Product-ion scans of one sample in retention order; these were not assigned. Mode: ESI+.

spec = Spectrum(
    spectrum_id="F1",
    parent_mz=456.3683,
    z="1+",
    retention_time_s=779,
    msms=[
    (153.0034, 16),
    (155.0192, 17),
    (171.0137, 100),
    (181.0709, 7),
    (197.0663, 29)
]
)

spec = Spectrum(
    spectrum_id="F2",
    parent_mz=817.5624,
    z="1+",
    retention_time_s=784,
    msms=[
    (59.9169, 4),
    (74.0970, 8),
    (91.0578, 12),
    (167.0551, 4),
    (437.1970, 4),
    (451.2114, 15),
    (465.2277, 12),
    (477.2636, 5),
    (495.2737, 8),
    (521.2533, 4),
    (538.2571, 34),
    (539.2654, 100),
    (550.5161, 4),
    (817.5607, 34)
]
)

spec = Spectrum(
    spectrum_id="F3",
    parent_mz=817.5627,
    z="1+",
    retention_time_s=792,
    msms=[
    (73.0474, 6),
    (74.0970, 6),
    (91.0578, 11),
    (167.0559, 5),
    (303.3407, 6),
    (421.2392, 5),
    (437.1969, 5),
    (451.2129, 14),
    (465.2296, 13),
    (466.2355, 6),
    (495.2749, 7),
    (538.2575, 32),
    (539.2658, 100),
    (817.5635, 32)
]
)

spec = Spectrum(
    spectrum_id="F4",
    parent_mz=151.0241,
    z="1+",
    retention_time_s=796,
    msms=[
    (53.9565, 30),
    (81.0703, 55),
    (95.0859, 52),
    (109.0648, 58),
    (123.0810, 49),
    (128.0192, 100),
    (151.0242, 100)
]
)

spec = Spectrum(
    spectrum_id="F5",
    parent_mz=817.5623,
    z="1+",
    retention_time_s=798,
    msms=[
    (59.9169, 4),
    (73.0475, 5),
    (74.0969, 6),
    (91.0581, 8),
    (217.8631, 5),
    (451.2128, 12),
    (465.2276, 11),
    (466.2356, 4),
    (477.2637, 5),
    (510.2293, 4),
    (538.2578, 34),
    (539.2652, 100),
    (550.5165, 4),
    (817.5624, 30)
]
)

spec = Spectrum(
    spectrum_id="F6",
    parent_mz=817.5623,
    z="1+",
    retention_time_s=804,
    msms=[
    (59.9168, 4),
    (74.0970, 7),
    (91.0578, 7),
    (217.8794, 5),
    (451.2132, 11),
    (465.2309, 10),
    (466.2359, 5),
    (477.2631, 4),
    (495.2730, 7),
    (510.2231, 4),
    (538.2569, 32),
    (539.2650, 100),
    (550.5202, 4),
    (817.5610, 31)
]
)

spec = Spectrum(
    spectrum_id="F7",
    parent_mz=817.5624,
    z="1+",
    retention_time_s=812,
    msms=[
    (59.9169, 4),
    (73.0476, 4),
    (74.0971, 6),
    (91.0582, 8),
    (167.0562, 4),
    (217.9641, 7),
    (451.2099, 10),
    (465.2270, 9),
    (466.2338, 4),
    (495.2758, 5),
    (510.2249, 5),
    (538.2576, 31),
    (539.2653, 100),
    (817.5618, 27)
]
)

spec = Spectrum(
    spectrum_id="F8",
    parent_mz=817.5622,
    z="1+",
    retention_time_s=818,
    msms=[
    (59.9169, 4),
    (73.0474, 4),
    (74.0969, 5),
    (91.0578, 7),
    (217.9283, 3),
    (217.9527, 3),
    (451.2124, 12),
    (465.2291, 13),
    (466.2346, 6),
    (477.2628, 4),
    (495.2753, 7),
    (538.2570, 33),
    (539.2647, 100),
    (817.5610, 29)
]
)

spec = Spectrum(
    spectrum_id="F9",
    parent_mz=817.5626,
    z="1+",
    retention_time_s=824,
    msms=[
    (59.9168, 4),
    (74.0970, 5),
    (91.0577, 5),
    (303.3287, 3),
    (421.2354, 4),
    (437.1960, 5),
    (451.2125, 13),
    (465.2288, 12),
    (466.2341, 5),
    (477.2631, 4),
    (495.2750, 7),
    (538.2580, 32),
    (539.2650, 100),
    (817.5612, 32)
]
)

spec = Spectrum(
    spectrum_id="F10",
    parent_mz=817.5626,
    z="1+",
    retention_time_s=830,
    msms=[
    (59.9169, 4),
    (74.0969, 5),
    (91.0579, 8),
    (437.1976, 3),
    (451.2126, 10),
    (465.2291, 11),
    (466.2337, 6),
    (477.2601, 3),
    (495.2759, 6),
    (510.2242, 3),
    (521.2482, 3),
    (538.2573, 35),
    (539.2655, 100),
    (817.5623, 31)
]
)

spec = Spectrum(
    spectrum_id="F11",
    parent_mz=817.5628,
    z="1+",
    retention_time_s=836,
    msms=[
    (59.9169, 3),
    (74.0970, 6),
    (91.0577, 5),
    (303.3167, 3),
    (437.1974, 3),
    (451.2124, 10),
    (465.2271, 10),
    (466.2343, 3),
    (477.2647, 3),
    (495.2724, 5),
    (521.2544, 3),
    (538.2574, 35),
    (539.2651, 100),
    (817.5612, 35)
]
)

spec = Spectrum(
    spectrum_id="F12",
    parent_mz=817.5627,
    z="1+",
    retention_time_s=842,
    msms=[
    (59.9169, 4),
    (74.0970, 5),
    (91.0577, 5),
    (407.2225, 3),
    (437.1992, 3),
    (451.2147, 11),
    (465.2278, 10),
    (466.2371, 5),
    (477.2632, 5),
    (495.2758, 8),
    (510.2246, 4),
    (538.2571, 32),
    (539.2653, 100),
    (817.5618, 30)
]
)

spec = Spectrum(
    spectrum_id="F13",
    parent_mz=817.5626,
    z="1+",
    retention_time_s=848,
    msms=[
    (59.9167, 4),
    (74.0969, 5),
    (91.0576, 5),
    (303.3375, 5),
    (451.2131, 8),
    (465.2296, 9),
    (466.2339, 3),
    (477.2639, 3),
    (495.2754, 6),
    (503.2436, 3),
    (510.2242, 3),
    (538.2579, 32),
    (539.2653, 100),
    (817.5619, 30)
]
)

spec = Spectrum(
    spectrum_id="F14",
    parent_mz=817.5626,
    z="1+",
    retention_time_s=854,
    msms=[
    (59.9168, 4),
    (74.0972, 8),
    (91.0579, 5),
    (303.3210, 5),
    (421.2396, 3),
    (451.2129, 10),
    (465.2296, 11),
    (466.2371, 4),
    (477.2651, 4),
    (495.2766, 7),
    (510.2245, 4),
    (538.2580, 28),
    (539.2655, 100),
    (817.5637, 29)
]
)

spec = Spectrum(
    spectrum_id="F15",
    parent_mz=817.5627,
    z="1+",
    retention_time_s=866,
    msms=[
    (59.9168, 4),
    (74.0969, 6),
    (91.0575, 3),
    (303.3412, 5),
    (421.2388, 3),
    (451.2140, 13),
    (465.2288, 12),
    (466.2358, 6),
    (477.2629, 5),
    (495.2787, 6),
    (510.2244, 5),
    (538.2571, 34),
    (539.2654, 100),
    (817.5617, 33)
]
)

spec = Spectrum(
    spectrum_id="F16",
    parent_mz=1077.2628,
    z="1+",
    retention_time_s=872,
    msms=[
    (91.0579, 18),
    (167.0558, 9),
    (217.1724, 17),
    (285.0099, 6),
    (287.0089, 7),
    (299.0605, 4),
    (300.0642, 5),
    (301.0619, 7),
    (302.0628, 4),
    (303.3148, 4),
    (357.0699, 6),
    (361.0287, 4),
    (512.7150, 3),
    (1077.2644, 100)
]
)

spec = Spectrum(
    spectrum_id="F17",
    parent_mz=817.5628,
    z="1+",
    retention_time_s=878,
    msms=[
    (59.9169, 4),
    (74.0971, 7),
    (91.0576, 5),
    (303.3358, 5),
    (451.2140, 12),
    (465.2289, 11),
    (477.2647, 5),
    (495.2724, 5),
    (510.2262, 5),
    (521.2520, 5),
    (538.2572, 36),
    (539.2654, 100),
    (550.5149, 4),
    (817.5613, 34)
]
)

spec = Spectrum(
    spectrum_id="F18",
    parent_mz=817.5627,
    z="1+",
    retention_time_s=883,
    msms=[
    (59.9170, 5),
    (74.0970, 6),
    (91.0580, 3),
    (437.1965, 4),
    (451.2139, 13),
    (465.2271, 11),
    (466.2357, 5),
    (477.2649, 3),
    (495.2729, 6),
    (510.2255, 5),
    (538.2570, 31),
    (539.2653, 100),
    (550.5173, 3),
    (817.5620, 33)
]
)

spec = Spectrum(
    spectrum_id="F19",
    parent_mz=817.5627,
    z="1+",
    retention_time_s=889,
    msms=[
    (59.9170, 4),
    (74.0970, 6),
    (91.0581, 5),
    (421.2364, 4),
    (437.1977, 5),
    (451.2114, 12),
    (465.2294, 11),
    (495.2736, 8),
    (510.2242, 4),
    (521.2551, 3),
    (523.2332, 3),
    (538.2581, 31),
    (539.2654, 100),
    (817.5648, 29)
]
)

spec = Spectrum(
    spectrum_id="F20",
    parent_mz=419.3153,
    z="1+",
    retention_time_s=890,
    msms=[
    (57.0706, 51),
    (71.0862, 100),
    (85.1016, 40),
    (149.0235, 97)
]
)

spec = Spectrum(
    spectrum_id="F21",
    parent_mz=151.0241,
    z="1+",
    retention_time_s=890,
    msms=[
    (51.0382, 31),
    (81.0704, 80),
    (100.0249, 43),
    (105.0701, 69),
    (109.0650, 46),
    (123.0809, 50),
    (128.0192, 100),
    (151.0241, 66)
]
)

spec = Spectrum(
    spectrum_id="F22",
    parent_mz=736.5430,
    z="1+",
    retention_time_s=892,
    msms=[
    (57.0706, 18),
    (74.0970, 100),
    (194.0193, 4),
    (303.3228, 12),
    (439.2020, 8),
    (494.3366, 4),
    (495.2662, 9),
    (575.9512, 4),
    (607.3842, 5)
]
)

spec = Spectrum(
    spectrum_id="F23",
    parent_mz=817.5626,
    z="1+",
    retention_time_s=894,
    msms=[
    (59.9170, 5),
    (74.0970, 5),
    (91.0579, 5),
    (303.3335, 4),
    (451.2113, 13),
    (465.2274, 13),
    (466.2354, 4),
    (477.2630, 4),
    (495.2776, 7),
    (510.2274, 4),
    (523.2347, 3),
    (538.2572, 34),
    (539.2654, 100),
    (817.5647, 30)
]
)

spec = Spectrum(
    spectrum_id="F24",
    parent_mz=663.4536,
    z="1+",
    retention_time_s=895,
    msms=[
    (57.0704, 20),
    (69.0706, 7),
    (74.0969, 9),
    (95.0859, 7),
    (97.1018, 7),
    (109.1010, 7),
    (216.7462, 23),
    (303.3300, 9),
    (327.0771, 38),
    (383.1407, 50),
    (439.2032, 82),
    (495.1924, 8),
    (495.2658, 100),
    (551.3293, 32)
]
)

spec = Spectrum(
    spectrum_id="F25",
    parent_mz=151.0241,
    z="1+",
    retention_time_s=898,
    msms=[
    (95.0863, 63),
    (100.0245, 56),
    (105.0699, 46),
    (109.0655, 60),
    (118.0353, 47),
    (123.0809, 64),
    (128.0196, 100),
    (151.0250, 85)
]
)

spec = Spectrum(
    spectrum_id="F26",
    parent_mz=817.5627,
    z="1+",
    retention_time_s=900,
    msms=[
    (59.9170, 4),
    (74.0969, 7),
    (91.0577, 4),
    (303.3317, 6),
    (451.2113, 12),
    (465.2288, 14),
    (466.2368, 3),
    (495.2766, 5),
    (510.2224, 5),
    (538.2585, 30),
    (539.2654, 100),
    (550.5209, 3),
    (591.4896, 4),
    (817.5616, 35)
]
)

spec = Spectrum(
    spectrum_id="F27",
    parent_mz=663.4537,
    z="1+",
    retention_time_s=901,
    msms=[
    (57.0706, 19),
    (81.0701, 4),
    (95.0857, 5),
    (251.0473, 5),
    (303.3221, 7),
    (316.2152, 4),
    (327.0778, 36),
    (383.1404, 39),
    (423.4239, 3),
    (439.2031, 57),
    (442.8250, 3),
    (495.2657, 100),
    (551.3295, 30),
    (607.3849, 7)
]
)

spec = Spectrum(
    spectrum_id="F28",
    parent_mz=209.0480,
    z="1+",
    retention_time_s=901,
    msms=[
    (58.1538, 69),
    (58.8368, 66),
    (71.3465, 61),
    (92.4947, 66),
    (104.3850, 68),
    (127.3338, 64),
    (147.5721, 63),
    (168.3263, 71),
    (203.9386, 100)
]
)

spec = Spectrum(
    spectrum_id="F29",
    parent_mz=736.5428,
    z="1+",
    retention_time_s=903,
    msms=[
    (57.0706, 13),
    (74.0970, 100),
    (383.1410, 2),
    (439.2020, 5),
    (495.2655, 10),
    (551.3268, 5),
    (607.3875, 3)
]
)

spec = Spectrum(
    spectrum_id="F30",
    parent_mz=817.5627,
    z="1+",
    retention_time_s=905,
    msms=[
    (59.9170, 4),
    (74.0969, 6),
    (303.3375, 6),
    (451.2120, 15),
    (465.2276, 12),
    (466.2368, 4),
    (477.2630, 4),
    (495.2737, 8),
    (510.2223, 4),
    (523.2263, 3),
    (538.2565, 34),
    (539.2655, 100),
    (591.4913, 4),
    (817.5617, 30)
]
)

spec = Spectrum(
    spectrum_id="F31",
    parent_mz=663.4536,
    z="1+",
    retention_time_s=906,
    msms=[
    (57.0705, 25),
    (69.0705, 6),
    (81.0705, 6),
    (95.0863, 7),
    (97.1014, 6),
    (224.2159, 9),
    (251.0470, 8),
    (327.0768, 33),
    (383.1402, 52),
    (433.4311, 6),
    (439.2033, 72),
    (495.2661, 100),
    (551.3284, 38),
    (607.3896, 7)
]
)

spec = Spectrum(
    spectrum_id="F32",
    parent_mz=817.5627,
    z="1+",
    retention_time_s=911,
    msms=[
    (59.9170, 4),
    (74.0970, 6),
    (303.3279, 7),
    (353.2640, 6),
    (451.2137, 11),
    (465.2244, 10),
    (477.2594, 4),
    (495.2746, 4),
    (521.2605, 4),
    (523.2275, 3),
    (538.2581, 33),
    (539.2650, 100),
    (591.4924, 10),
    (817.5605, 31)
]
)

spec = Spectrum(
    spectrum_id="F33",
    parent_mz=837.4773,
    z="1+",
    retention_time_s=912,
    msms=[
    (82.8732, 6),
    (95.0861, 7),
    (270.9846, 16),
    (279.8618, 7),
    (329.0272, 25),
    (537.6056, 7),
    (549.0580, 7),
    (581.2346, 35),
    (583.2502, 59),
    (837.4778, 100)
]
)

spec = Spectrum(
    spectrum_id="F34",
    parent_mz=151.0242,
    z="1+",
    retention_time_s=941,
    msms=[
    (56.0394, 27),
    (95.0859, 47),
    (100.0249, 32),
    (109.0650, 50),
    (123.0803, 36),
    (128.0193, 75),
    (131.9756, 31),
    (146.0301, 39),
    (151.0240, 100)
]
)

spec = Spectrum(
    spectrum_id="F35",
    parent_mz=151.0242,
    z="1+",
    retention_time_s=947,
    msms=[
    (81.0706, 38),
    (95.0859, 34),
    (100.0248, 42),
    (109.0648, 39),
    (109.1019, 32),
    (109.9035, 35),
    (116.9655, 30),
    (117.9662, 40),
    (123.0805, 37),
    (128.0191, 68),
    (146.0303, 53),
    (151.0244, 100)
]
)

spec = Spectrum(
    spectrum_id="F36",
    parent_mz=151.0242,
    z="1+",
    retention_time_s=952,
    msms=[
    (59.9275, 25),
    (81.0708, 43),
    (81.9456, 31),
    (100.0249, 36),
    (109.0645, 29),
    (117.9665, 53),
    (128.0196, 63),
    (151.0245, 100)
]
)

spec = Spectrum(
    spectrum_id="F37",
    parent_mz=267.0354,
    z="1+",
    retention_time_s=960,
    msms=[
    (73.0474, 100),
    (91.0578, 100),
    (99.9807, 7),
    (196.8310, 7),
    (221.0602, 13),
    (225.0427, 8),
    (227.0214, 15),
    (229.0013, 35),
    (240.9469, 7),
    (247.0113, 8),
    (251.0055, 11),
    (252.9838, 30),
    (253.9526, 6),
    (265.0195, 21)
]
)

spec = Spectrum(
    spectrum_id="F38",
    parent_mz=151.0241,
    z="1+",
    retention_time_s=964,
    msms=[
    (73.0476, 40),
    (75.0265, 33),
    (81.0704, 71),
    (95.0859, 64),
    (105.0699, 46),
    (109.0652, 90),
    (109.1017, 54),
    (111.0799, 42),
    (123.0806, 51),
    (123.9963, 26),
    (131.9533, 99),
    (151.0243, 100)
]
)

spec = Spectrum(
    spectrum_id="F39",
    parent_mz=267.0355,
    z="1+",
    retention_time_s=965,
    msms=[
    (73.0474, 95),
    (91.0579, 100),
    (211.0266, 4),
    (225.0429, 8),
    (227.0222, 10),
    (229.0016, 35),
    (240.9467, 5),
    (247.0119, 7),
    (250.9741, 4),
    (251.0048, 7),
    (252.9832, 29),
    (265.0196, 20),
    (267.0345, 21)
]
)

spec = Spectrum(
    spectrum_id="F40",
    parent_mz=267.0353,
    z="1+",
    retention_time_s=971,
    msms=[
    (73.0474, 100),
    (91.0579, 98),
    (211.0288, 4),
    (215.7885, 3),
    (225.0439, 9),
    (227.0224, 12),
    (229.0017, 38),
    (247.0125, 8),
    (248.9917, 5),
    (250.9712, 3),
    (251.0060, 6),
    (252.9834, 28),
    (265.0189, 23),
    (267.0358, 24)
]
)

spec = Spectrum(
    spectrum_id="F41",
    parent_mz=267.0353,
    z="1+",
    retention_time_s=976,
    msms=[
    (73.0474, 94),
    (91.0578, 100),
    (211.0275, 6),
    (225.0437, 8),
    (227.0220, 13),
    (229.0014, 39),
    (240.9477, 5),
    (247.0127, 8),
    (248.9882, 4),
    (250.9706, 6),
    (251.0041, 10),
    (252.9834, 27),
    (265.0193, 23),
    (267.0356, 23)
]
)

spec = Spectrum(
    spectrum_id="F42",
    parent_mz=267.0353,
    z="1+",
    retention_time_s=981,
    msms=[
    (73.0474, 97),
    (91.0578, 100),
    (171.1004, 2),
    (211.0271, 4),
    (225.0435, 7),
    (227.0223, 13),
    (229.0017, 40),
    (240.9471, 4),
    (247.0121, 9),
    (248.9884, 4),
    (251.0043, 8),
    (252.9837, 28),
    (265.0195, 22),
    (267.0352, 21)
]
)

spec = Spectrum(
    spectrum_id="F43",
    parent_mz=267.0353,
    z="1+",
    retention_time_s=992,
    msms=[
    (73.0474, 98),
    (91.0578, 100),
    (211.0274, 5),
    (225.0437, 7),
    (227.0226, 12),
    (229.0015, 35),
    (240.9472, 5),
    (247.0124, 5),
    (248.9892, 4),
    (250.9698, 3),
    (251.0039, 11),
    (252.9830, 26),
    (265.0194, 22),
    (267.0350, 22)
]
)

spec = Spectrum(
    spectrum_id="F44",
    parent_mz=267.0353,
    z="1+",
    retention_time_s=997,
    msms=[
    (73.0474, 100),
    (91.0578, 95),
    (211.0264, 5),
    (225.0428, 7),
    (227.0220, 12),
    (229.0014, 32),
    (240.9468, 5),
    (247.0112, 6),
    (248.9879, 4),
    (250.9680, 4),
    (251.0018, 5),
    (252.9836, 30),
    (265.0189, 24),
    (267.0349, 20)
]
)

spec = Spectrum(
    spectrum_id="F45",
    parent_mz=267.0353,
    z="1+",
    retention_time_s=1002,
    msms=[
    (73.0474, 93),
    (91.0578, 100),
    (192.9836, 5),
    (211.0263, 5),
    (220.9587, 8),
    (227.0220, 11),
    (229.0015, 37),
    (240.9471, 5),
    (247.0115, 7),
    (251.0043, 7),
    (252.9833, 28),
    (253.9551, 4),
    (265.0196, 18),
    (267.0351, 19)
]
)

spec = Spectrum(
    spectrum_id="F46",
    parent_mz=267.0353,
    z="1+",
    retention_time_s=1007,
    msms=[
    (73.0474, 86),
    (91.0578, 100),
    (220.2226, 4),
    (220.2472, 5),
    (225.0428, 6),
    (227.0218, 13),
    (229.0012, 41),
    (240.9473, 4),
    (247.0122, 7),
    (248.9897, 5),
    (251.0036, 5),
    (252.9829, 21),
    (265.0194, 18),
    (267.0353, 20)
]
)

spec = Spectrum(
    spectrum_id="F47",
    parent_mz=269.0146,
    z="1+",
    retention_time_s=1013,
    msms=[
    (50.0634, 18),
    (73.0475, 97),
    (91.0579, 100),
    (93.0544, 47),
    (101.0509, 17),
    (166.0230, 22),
    (175.0036, 18),
    (219.8424, 68),
    (266.9951, 45)
]
)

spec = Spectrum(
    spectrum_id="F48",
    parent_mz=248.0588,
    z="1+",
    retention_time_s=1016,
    msms=[
    (68.8892, 4),
    (81.0518, 5),
    (128.1289, 4),
    (225.0428, 100),
    (227.0238, 12)
]
)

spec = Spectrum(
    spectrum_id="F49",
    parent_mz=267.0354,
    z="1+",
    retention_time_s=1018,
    msms=[
    (73.0474, 90),
    (91.0578, 100),
    (211.0279, 5),
    (225.0426, 6),
    (227.0221, 13),
    (229.0015, 34),
    (240.9471, 4),
    (247.0125, 6),
    (248.9891, 4),
    (250.9720, 3),
    (251.0045, 6),
    (252.9829, 29),
    (265.0194, 23),
    (267.0350, 20)
]
)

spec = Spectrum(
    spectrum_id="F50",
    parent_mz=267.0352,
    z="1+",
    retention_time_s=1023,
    msms=[
    (73.0474, 100),
    (91.0578, 100),
    (211.0267, 7),
    (225.0430, 7),
    (227.0222, 13),
    (229.0014, 37),
    (240.9457, 4),
    (247.0113, 5),
    (248.9890, 5),
    (251.0032, 7),
    (252.9519, 4),
    (252.9835, 28),
    (265.0190, 17),
    (267.0346, 23)
]
)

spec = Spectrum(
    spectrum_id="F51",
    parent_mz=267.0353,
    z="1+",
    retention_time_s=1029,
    msms=[
    (73.0474, 94),
    (91.0578, 100),
    (211.0271, 8),
    (225.0428, 5),
    (227.0215, 13),
    (229.0013, 38),
    (240.9472, 6),
    (247.0123, 8),
    (248.9885, 5),
    (250.9704, 3),
    (251.0038, 7),
    (252.9830, 25),
    (265.0196, 19),
    (267.0351, 22)
]
)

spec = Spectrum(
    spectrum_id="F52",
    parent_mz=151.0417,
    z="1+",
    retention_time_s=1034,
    msms=[
    (67.0549, 39),
    (75.0261, 27),
    (81.0700, 57),
    (89.0167, 27),
    (95.0858, 100),
    (100.9359, 34),
    (105.0700, 44),
    (109.0653, 60),
    (109.1019, 63),
    (114.0161, 25),
    (123.0802, 30),
    (151.0420, 68)
]
)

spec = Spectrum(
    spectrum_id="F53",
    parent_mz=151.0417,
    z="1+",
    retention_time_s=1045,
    msms=[
    (67.0548, 58),
    (73.0474, 54),
    (75.0443, 41),
    (81.0702, 73),
    (93.0541, 52),
    (93.0699, 35),
    (95.0492, 38),
    (95.0856, 72),
    (100.9356, 66),
    (105.0700, 49),
    (109.0650, 64),
    (109.1009, 68),
    (123.0796, 61),
    (151.0414, 100)
]
)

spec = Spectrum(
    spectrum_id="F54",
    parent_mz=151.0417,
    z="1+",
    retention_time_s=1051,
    msms=[
    (52.9571, 27),
    (67.0549, 44),
    (81.0702, 64),
    (93.0546, 51),
    (95.0859, 65),
    (100.9360, 57),
    (105.0703, 68),
    (109.0651, 67),
    (109.1015, 63),
    (123.0803, 56),
    (151.0417, 100)
]
)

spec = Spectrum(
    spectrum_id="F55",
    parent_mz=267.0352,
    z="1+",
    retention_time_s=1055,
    msms=[
    (73.0474, 100),
    (91.0578, 99),
    (211.0275, 7),
    (220.2308, 6),
    (225.0428, 6),
    (227.0219, 12),
    (229.0016, 40),
    (240.9467, 6),
    (247.0116, 9),
    (248.9892, 4),
    (251.0036, 7),
    (252.9830, 25),
    (265.0197, 20),
    (267.0350, 25)
]
)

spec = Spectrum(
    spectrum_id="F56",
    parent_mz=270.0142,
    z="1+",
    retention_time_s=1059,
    msms=[
    (73.0476, 81),
    (91.0578, 100),
    (229.8601, 60),
    (267.9998, 90)
]
)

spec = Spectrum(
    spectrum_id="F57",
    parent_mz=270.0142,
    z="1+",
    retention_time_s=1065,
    msms=[
    (60.9231, 19),
    (67.0327, 19),
    (73.0475, 28),
    (91.0574, 27),
    (200.2036, 21),
    (217.8345, 100),
    (267.9971, 34)
]
)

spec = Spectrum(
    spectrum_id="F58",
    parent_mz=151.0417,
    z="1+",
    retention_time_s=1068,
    msms=[
    (69.0580, 41),
    (72.0653, 33),
    (73.0474, 82),
    (75.0441, 38),
    (81.0706, 63),
    (91.0577, 32),
    (93.0548, 51),
    (95.0859, 100),
    (100.9361, 74),
    (105.0703, 54),
    (109.0650, 90),
    (109.1016, 53),
    (123.0805, 71),
    (151.0413, 99)
]
)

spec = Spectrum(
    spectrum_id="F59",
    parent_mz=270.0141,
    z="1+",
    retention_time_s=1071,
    msms=[
    (91.0578, 65),
    (93.0542, 56),
    (161.8691, 57),
    (267.9991, 100)
]
)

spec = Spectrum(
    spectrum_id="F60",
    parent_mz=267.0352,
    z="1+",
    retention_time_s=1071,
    msms=[
    (73.0474, 100),
    (91.0578, 99),
    (192.9820, 4),
    (211.0271, 6),
    (225.0429, 6),
    (227.0225, 14),
    (229.0016, 45),
    (240.9469, 7),
    (247.0120, 6),
    (250.9688, 4),
    (251.0040, 10),
    (252.9827, 30),
    (265.0191, 22),
    (267.0348, 20)
]
)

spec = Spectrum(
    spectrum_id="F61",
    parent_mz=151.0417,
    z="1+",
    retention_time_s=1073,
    msms=[
    (60.0436, 27),
    (69.0578, 37),
    (73.0476, 30),
    (75.0267, 35),
    (81.0704, 53),
    (95.0860, 100),
    (100.9359, 70),
    (108.1361, 26),
    (109.0654, 62),
    (109.1017, 57),
    (123.0803, 45),
    (151.0415, 74)
]
)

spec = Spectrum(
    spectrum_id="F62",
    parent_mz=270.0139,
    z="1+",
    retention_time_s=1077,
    msms=[
    (50.9522, 66),
    (91.0581, 100),
    (224.1923, 90),
    (267.9969, 99)
]
)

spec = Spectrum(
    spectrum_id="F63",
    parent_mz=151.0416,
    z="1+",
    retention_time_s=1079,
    msms=[
    (69.0577, 47),
    (73.0471, 43),
    (81.0703, 75),
    (91.0577, 33),
    (93.0545, 42),
    (95.0857, 84),
    (98.8529, 38),
    (100.9359, 76),
    (105.0701, 52),
    (107.0858, 35),
    (109.0651, 76),
    (109.1009, 70),
    (123.0798, 55),
    (151.0416, 100)
]
)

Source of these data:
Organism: Nodularia sphaerocarpa PCC 7804
Instrument: Q Exactive HF
Preparation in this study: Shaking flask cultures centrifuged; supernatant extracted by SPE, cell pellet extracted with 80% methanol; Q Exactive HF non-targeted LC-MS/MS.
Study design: Twenty cyanobacterial strains were grown in shaking flasks to build reference metabolomes for microbeMASST. Supernatants were extracted by solid phase extraction and cell pellets with 80% methanol, so each strain is measured in two extract types.
Extract: solid phase extraction
Setting: shaking flask culture
Material: culture supernatant
Dataset: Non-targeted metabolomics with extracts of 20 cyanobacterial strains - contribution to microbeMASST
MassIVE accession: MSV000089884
